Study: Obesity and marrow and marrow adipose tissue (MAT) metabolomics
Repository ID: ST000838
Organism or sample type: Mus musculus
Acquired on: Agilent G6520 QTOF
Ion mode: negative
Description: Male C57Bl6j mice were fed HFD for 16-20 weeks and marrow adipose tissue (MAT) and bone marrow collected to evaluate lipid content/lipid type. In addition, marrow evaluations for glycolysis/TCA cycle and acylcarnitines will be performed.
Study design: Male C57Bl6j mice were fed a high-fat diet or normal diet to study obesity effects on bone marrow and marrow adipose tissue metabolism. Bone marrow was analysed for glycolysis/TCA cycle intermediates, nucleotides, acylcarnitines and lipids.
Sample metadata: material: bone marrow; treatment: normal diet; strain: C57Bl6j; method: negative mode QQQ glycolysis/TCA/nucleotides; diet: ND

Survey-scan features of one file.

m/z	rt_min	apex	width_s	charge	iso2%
428.718	14.44	1.2e3	10	-	-
418.758	14.44	1.1e3	7	-	-
154.922	14.53	3.1e3	26	-	-
196.920	14.53	2.5e3	22	-	-
587.130	14.53	2.1e3	11	-	-
132.945	14.54	2.9e3	129	-	-
220.034	14.54	2.6e3	22	-	-
169.047	14.56	1.9e3	21	-	-
220.959	14.56	1.7e3	14	-	-
96.970	14.58	3.9e3	24	-	-
180.948	14.58	1.5e3	22	-	-
204.988	14.58	1.3e3	21	-	-
167.037	14.59	1.2e3	24	-	-
198.916	14.59	1.1e3	20	-	-
457.922	14.61	1.4e3	6	-	-
78.960	14.64	3.3e3	19	-	-
503.279	14.64	2.1e3	55	-	-
486.256	14.64	1.2e3	28	-	-
565.057	14.66	2.4e3	26	-	-
244.062	14.66	2.4e3	21	-	-
529.293	14.66	1.2e3	40	-	-
511.128	14.68	1.5e3	26	-	-
676.957	14.68	1.3e3	24	-	-
517.287	14.68	1.1e3	11	-	-
601.034	14.69	2.8e3	25	-	-
489.277	14.69	1.9e3	146	-	-
660.982	14.69	1.6e3	25	-	-
623.015	14.69	1.4e3	21	-	-
638.990	14.69	1.3e3	20	-	-
585.060	14.71	1.7e3	22	-	-
527.102	14.73	3.6e3	23	1	-
461.271	14.73	1.8e3	105	-	-
517.883	14.73	1.1e3	12	-	-
475.930	14.74	2.9e3	10	-	-
603.024	14.74	2.3e3	21	-	-
549.082	14.74	1.7e3	20	-	-
350.043	14.74	1.4e3	35	-	-
220.957	14.74	1.3e3	10	-	-
662.972	14.74	1.1e3	10	-	-
418.970	14.76	2.0e3	31	-	-
587.048	14.76	1.8e3	22	-	-
455.923	14.78	3.6e3	38	-	-
786.982	14.78	2.0e3	26	-	-
388.006	14.78	1.8e3	12	-	-
420.964	14.78	1.4e3	32	-	-
467.037	14.79	2.5e3	16	-	-
461.941	14.79	2.2e3	44	-	-
860.914	14.79	1.4e3	25	-	-
653.119	14.81	2.8e3	21	-	-
288.068	14.81	2.2e3	29	-	-
368.016	14.81	1.3e3	10	-	-
872.143	14.81	1.2e3	19	-	-
774.121	14.81	1.1e3	13	1	-
439.949	14.83	3.7e3	37	1	-
491.900	14.83	3.2e3	36	-	-
828.053	14.83	1.8e3	14	-	-
556.945	14.83	1.7e3	15	-	-
800.962	14.83	1.6e3	24	-	-
504.999	14.83	1.3e3	13	-	-
727.032	14.84	4.2e3	24	1	41
518.989	14.84	2.6e3	14	-	-
691.075	14.84	2.2e3	24	1	-
802.958	14.84	1.6e3	27	-	-
812.078	14.84	1.4e3	14	-	-
143.047	14.84	1.2e3	25	-	-
666.079	14.84	1.2e3	13	-	-
542.961	14.84	1.2e3	14	-	-
850.032	14.84	1.2e3	12	-	-
517.876	14.84	1.1e3	33	-	-
711.058	14.86	4.5e3	26	1	35
652.123	14.86	3.4e3	22	-	-
790.096	14.86	3.0e3	12	1	-
289.116	14.86	2.9e3	11	-	-
386.019	14.86	2.4e3	39	1	-
520.977	14.86	2.1e3	15	-	-
388.008	14.86	1.7e3	32	-	-
540.972	14.86	1.5e3	14	-	-
459.950	14.86	1.3e3	10	-	-
769.015	14.86	1.3e3	24	-	-
558.937	14.86	1.3e3	13	-	-
771.010	14.86	1.2e3	10	-	-
529.857	14.86	1.1e3	44	-	-
866.007	14.86	1.1e3	14	-	-
441.942	14.88	2.6e3	44	1	-
784.989	14.88	2.2e3	27	-	-
690.078	14.88	2.2e3	25	-	-
674.104	14.88	1.7e3	24	-	-
657.126	14.88	1.4e3	21	1	-
425.968	14.88	1.1e3	9	-	-
824.938	14.88	1.1e3	24	-	-
493.892	14.89	3.5e3	43	1	53
695.083	14.89	2.1e3	27	1	32
154.917	14.89	2.0e3	18	-	-
479.916	14.89	1.9e3	25	-	-
405.979	14.89	1.4e3	32	-	-
513.882	14.91	1.7e3	39	-	-
551.850	14.91	1.5e3	46	-	-
367.019	14.91	1.3e3	34	-	-
457.920	14.93	2.6e3	33	-	-
423.974	14.93	1.9e3	37	-	-
477.917	14.94	4.0e3	41	1	-
515.875	14.94	2.0e3	44	-	-
499.897	14.96	1.5e3	28	-	-
675.099	14.96	1.5e3	22	-	-
154.944	14.96	1.3e3	11	-	-
531.851	14.99	1.5e3	27	-	-
553.849	14.99	1.2e3	10	-	-
475.926	15.01	2.9e3	41	-	-
515.286	15.01	1.3e3	67	-	-
459.946	15.03	1.7e3	41	-	-
330.060	15.03	1.5e3	16	-	-
517.286	15.03	1.1e3	18	-	-
487.285	15.04	2.8e3	103	-	-
253.219	15.04	1.4e3	42	-	-
567.825	15.04	1.2e3	33	-	-
425.962	15.04	1.1e3	29	-	-
421.955	15.06	1.6e3	18	-	-
535.872	15.06	1.1e3	47	-	-
402.995	15.08	1.3e3	20	-	-
292.830	15.11	1.2e3	31	-	-
499.899	15.12	1.2e3	19	-	-
529.293	15.12	1.1e3	17	-	-
146.046	15.14	3.6e3	4	-	-
124.008	15.14	3.6e3	4	-	-
497.900	15.14	1.2e3	22	-	-
336.812	15.16	1.1e3	27	-	-
334.820	15.19	1.1e3	15	-	-
232.840	15.22	1.1e3	9	-	-
370.758	15.24	1.1e3	12	-	-
489.274	15.27	1.3e3	8	-	-
304.776	15.29	1.2e3	15	-	-
312.793	15.29	1.2e3	13	-	-
154.916	15.31	2.2e3	23	-	-
154.943	15.31	1.8e3	14	-	-
352.783	15.32	1.6e3	35	-	-
368.758	15.34	1.7e3	17	-	-
296.819	15.34	1.6e3	37	-	-
350.788	15.37	1.1e3	39	-	-
132.945	15.39	1.7e3	23	-	-
162.840	15.39	1.2e3	17	-	-
416.761	15.39	1.2e3	37	-	-
232.924	15.41	1.4e3	52	-	-
644.319	15.42	3.1e3	10	2	-
195.811	15.42	1.2e3	11	-	-
288.805	15.42	1.1e3	33	-	-
160.842	15.44	1.5e3	16	-	-
197.809	15.44	1.1e3	16	-	-
286.809	15.46	1.1e3	20	-	-
214.870	15.47	1.2e3	20	-	-
247.045	15.51	1.7e3	7	-	-
293.889	15.54	1.3e3	24	-	-
345.089	15.54	1.2e3	32	-	-
469.080	15.56	2.2e3	17	-	-
523.010	15.56	2.1e3	20	-	-
678.099	15.56	1.8e3	10	-	-
640.143	15.57	4.7e3	9	1	-
222.016	15.57	4.4e3	20	-	-
507.036	15.57	2.1e3	11	-	-
275.944	15.57	2.0e3	21	-	-
233.935	15.57	1.9e3	24	-	-
251.901	15.57	1.6e3	21	-	-
323.080	15.57	1.3e3	14	-	-
414.903	15.57	1.3e3	19	-	-
630.301	15.57	1.1e3	15	-	-
577.908	15.57	1.1e3	15	-	-
353.853	15.57	1.1e3	11	-	-
485.054	15.59	4.6e3	15	1	19
466.015	15.59	2.7e3	12	-	-
466.853	15.59	1.6e3	19	-	-
279.918	15.59	1.6e3	16	-	-
593.878	15.59	1.6e3	14	-	-
130.088	15.59	1.3e3	77	-	-
664.029	15.59	1.3e3	15	-	-
483.991	15.59	1.2e3	13	-	-
686.010	15.59	1.1e3	16	-	-
237.990	15.61	3.8e3	21	-	-
571.897	15.61	2.9e3	14	-	-
450.879	15.61	2.1e3	21	-	-
299.909	15.61	1.4e3	23	-	-
631.847	15.61	1.3e3	16	-	-
340.998	15.61	1.2e3	13	-	-
855.912	15.61	1.1e3	11	-	-
660.965	15.62	4.8e3	10	-	-
376.947	15.62	4.7e3	18	-	-
555.923	15.62	3.9e3	13	1	62
638.984	15.62	3.5e3	10	-	-
676.940	15.62	3.3e3	12	-	-
623.010	15.62	2.5e3	11	-	-
839.942	15.62	2.4e3	11	-	-
644.991	15.62	2.3e3	11	-	-
295.890	15.62	2.0e3	14	-	-
241.962	15.62	1.8e3	13	-	-
219.979	15.62	1.8e3	13	-	-
436.902	15.62	1.7e3	14	-	-
416.963	15.62	1.4e3	15	-	-
360.974	15.62	1.3e3	6	-	-
333.905	15.62	1.3e3	17	-	-
736.893	15.62	1.2e3	10	-	-
801.985	15.62	1.2e3	11	-	-
353.849	15.62	1.2e3	13	-	-
698.922	15.62	1.2e3	8	-	-
362.961	15.62	1.1e3	18	-	-
215.942	15.64	4.5e3	24	-	-
161.995	15.64	3.5e3	19	-	-
295.963	15.64	1.9e3	17	-	-
539.949	15.64	1.8e3	13	-	-
142.017	15.64	1.5e3	19	-	-
823.967	15.64	1.4e3	12	-	-
519.946	15.64	1.3e3	14	-	-
400.989	15.66	1.6e3	12	-	-
360.972	15.66	1.3e3	14	-	-
734.897	15.66	1.3e3	15	-	-
662.962	15.66	1.3e3	8	-	-
239.976	15.66	1.1e3	12	-	-
394.915	15.67	4.0e3	16	-	-
378.938	15.67	3.1e3	17	-	-
573.893	15.67	1.8e3	13	-	-
434.909	15.67	1.6e3	17	-	-
541.945	15.67	1.4e3	12	-	-
535.919	15.67	1.2e3	11	-	-
257.939	15.69	4.0e3	52	-	-
452.872	15.69	2.2e3	22	-	-
309.098	15.69	1.2e3	14	-	-
199.968	15.71	3.8e3	22	-	-
235.928	15.71	2.0e3	25	-	-
468.848	15.72	1.5e3	20	-	-
291.893	15.72	1.2e3	11	-	-
309.861	15.74	1.6e3	29	-	-
315.887	15.74	1.5e3	14	-	-
556.304	15.74	1.1e3	17	-	-
489.272	15.77	1.5e3	7	-	-
470.258	15.77	1.2e3	95	-	-
846.370	15.84	1.6e3	12	1	-
154.942	15.84	1.5e3	5	-	-
846.363	15.85	1.6e3	14	1	-
862.338	15.87	2.6e3	10	1	24
491.732	15.89	3.5e3	11	2	-
984.469	15.89	1.2e3	12	1	-
426.701	15.90	1.4e3	9	2	-
854.395	15.92	3.3e3	10	1	17
714.336	15.94	1.1e3	12	1	-
294.823	15.97	2.1e3	39	-	-
723.342	15.97	1.3e3	19	-	-
628.297	15.97	1.2e3	13	-	-
230.843	15.99	1.1e3	39	-	-
276.854	16.00	1.1e3	42	-	-
842.394	16.02	1.4e3	7	1	-
608.773	16.04	3.2e3	10	2	-
420.698	16.04	1.1e3	7	-	-
247.043	16.05	2.8e3	118	-	-
643.299	16.05	2.2e3	10	1	-
921.472	16.10	1.7e3	10	2	-
576.241	16.10	1.3e3	11	1	-
204.914	16.12	2.1e3	72	-	-
160.843	16.12	1.9e3	58	-	-
585.259	16.12	1.3e3	9	-	-
197.809	16.14	2.2e3	56	-	-
907.458	16.14	1.6e3	11	2	-
615.273	16.15	1.4e3	10	1	-
615.266	16.17	1.6e3	9	1	-
603.299	16.17	1.4e3	23	-	-
502.238	16.20	1.5e3	8	-	-
487.272	16.24	2.9e3	7	-	-
325.021	16.24	1.2e3	29	-	-
154.937	16.25	1.7e3	8	-	-
162.839	16.27	1.8e3	53	-	-
278.848	16.27	1.5e3	65	-	-
199.806	16.27	1.2e3	50	-	-
401.184	16.29	1.3e3	10	-	-
689.318	16.30	2.0e3	17	-	-
470.258	16.32	1.3e3	38	-	-
154.940	16.35	1.9e3	18	-	-
772.888	16.37	2.6e3	10	2	-
195.812	16.37	1.6e3	56	-	-
632.762	16.38	2.3e3	8	2	-
743.868	16.38	1.7e3	11	2	-
758.871	16.40	1.4e3	8	2	-
486.254	16.40	1.1e3	17	-	-
433.297	16.43	1.2e3	57	-	-
487.280	16.47	2.5e3	16	-	-
316.099	16.47	1.9e3	6	-	-
429.967	16.53	2.5e3	15	1	57
413.992	16.55	2.7e3	16	-	-
415.989	16.55	1.3e3	18	-	-
399.045	16.58	1.4e3	9	-	-
400.121	16.60	2.2e3	9	-	-
232.925	16.63	2.4e3	75	-	-
203.070	16.63	1.4e3	18	-	-
217.085	16.65	3.9e3	14	1	-
315.043	16.67	2.0e3	18	-	-
116.970	16.70	1.4e3	49	-	-
189.496	16.70	1.2e3	10	-	-
417.956	16.72	2.9e3	7	-	-
379.998	16.73	3.3e3	11	-	-
300.041	16.73	2.7e3	9	-	-
401.986	16.73	1.8e3	10	-	-
469.105	16.75	2.3e3	10	1	-
286.913	16.75	1.4e3	49	-	-
325.023	16.75	1.2e3	26	-	-
243.064	16.77	3.0e3	9	-	-
154.945	16.77	1.9e3	12	-	-
173.004	16.77	1.3e3	16	-	-
247.094	16.77	1.3e3	12	-	-
218.069	16.78	2.5e3	6	-	-
279.101	16.78	2.0e3	11	-	-
144.067	16.78	1.4e3	6	-	-
261.073	16.78	1.1e3	6	-	-
172.959	16.80	4.4e3	76	-	-
291.086	16.80	1.1e3	17	-	-
249.115	16.82	1.3e3	11	-	-
329.033	16.83	4.4e3	14	-	-
366.989	16.83	1.5e3	12	-	-
138.942	16.83	1.5e3	37	-	-
88.041	16.90	3.2e3	11	-	-
274.105	16.90	1.6e3	14	-	-
241.087	16.90	1.2e3	9	-	-
247.974	16.90	1.2e3	10	-	-
115.005	16.92	4.4e3	11	-	-
196.024	16.92	4.1e3	11	-	-
269.957	16.92	3.4e3	11	-	-
232.000	16.92	3.2e3	10	1	-
692.856	16.92	2.5e3	10	2	-
409.029	16.92	1.3e3	8	-	-
328.058	16.92	1.2e3	25	-	-
387.046	16.93	3.4e3	8	1	-
156.031	16.93	3.4e3	11	-	-
285.932	16.93	2.6e3	9	-	-
249.972	16.93	2.4e3	10	-	-
233.992	16.93	1.8e3	9	-	-
132.032	16.93	1.8e3	12	-	-
422.160	16.93	1.7e3	15	-	-
112.043	16.93	1.6e3	11	-	-
253.982	16.93	1.5e3	7	-	-
287.926	16.93	1.3e3	11	-	-
71.015	16.93	1.3e3	11	-	-
425.004	16.93	1.3e3	7	-	-
446.986	16.93	1.2e3	6	-	-
371.073	16.95	2.4e3	8	-	-
271.954	16.95	1.7e3	10	-	-
188.982	16.95	1.2e3	33	-	-
294.001	16.97	1.1e3	11	-	-
233.079	16.98	4.0e3	19	-	-
154.941	16.98	1.6e3	4	-	-
476.077	17.01	1.2e3	10	-	-
173.083	17.03	2.5e3	9	-	-
476.073	17.03	1.2e3	7	-	-
145.053	17.05	1.9e3	12	-	-
172.968	17.06	4.4e3	6	-	-
686.143	17.06	2.8e3	13	1	-
489.282	17.06	1.6e3	23	-	-
286.915	17.06	1.4e3	14	-	-
157.006	17.06	1.3e3	5	-	-
103.041	17.08	1.7e3	7	-	-
282.038	17.13	1.2e3	20	-	-
777.917	17.16	1.7e3	14	1	68
739.950	17.18	2.6e3	15	1	72
723.976	17.18	2.3e3	12	-	-
650.042	17.18	2.2e3	13	-	-
655.022	17.18	1.2e3	10	-	-
725.981	17.18	1.1e3	11	-	-
281.250	17.20	2.4e3	180	-	-
651.099	17.20	2.2e3	11	1	18
673.018	17.20	1.4e3	9	-	-
635.127	17.20	1.3e3	8	-	-
687.054	17.20	1.2e3	5	-	-
710.045	17.21	1.6e3	13	-	-
755.922	17.21	1.5e3	14	1	-
686.019	17.23	2.6e3	14	-	-
644.537	17.23	2.1e3	11	1	-
111.020	17.23	1.5e3	10	-	-
684.021	17.23	1.4e3	9	1	-
775.927	17.23	1.2e3	14	1	-
494.050	17.25	2.3e3	13	-	-
816.011	17.26	1.9e3	12	1	26
800.036	17.28	2.7e3	11	1	18
716.328	17.28	1.9e3	31	-	-
308.995	17.30	2.5e3	14	1	-
837.992	17.30	1.3e3	10	-	-
119.018	17.31	3.1e3	18	-	-
236.990	17.33	4.3e3	18	-	-
304.994	17.33	2.9e3	10	-	-
170.971	17.33	2.9e3	12	-	-
279.037	17.33	2.6e3	12	-	-
228.930	17.33	1.7e3	14	-	-
244.904	17.33	1.5e3	13	-	-
278.041	17.33	1.3e3	9	-	-
289.019	17.35	3.4e3	10	-	-
154.995	17.35	2.1e3	11	-	-
703.069	17.35	1.9e3	7	-	-
667.091	17.35	1.7e3	7	-	-
235.993	17.35	1.5e3	18	-	-
542.073	17.35	1.4e3	19	1	-
326.977	17.35	1.1e3	7	-	-
136.987	17.35	1.1e3	13	-	-
665.114	17.36	2.6e3	8	-	-
190.974	17.36	1.7e3	14	-	-
687.107	17.36	1.5e3	5	-	-
665.118	17.38	3.3e3	8	-	-
313.050	17.38	1.3e3	14	-	-
642.088	17.41	2.1e3	8	-	-
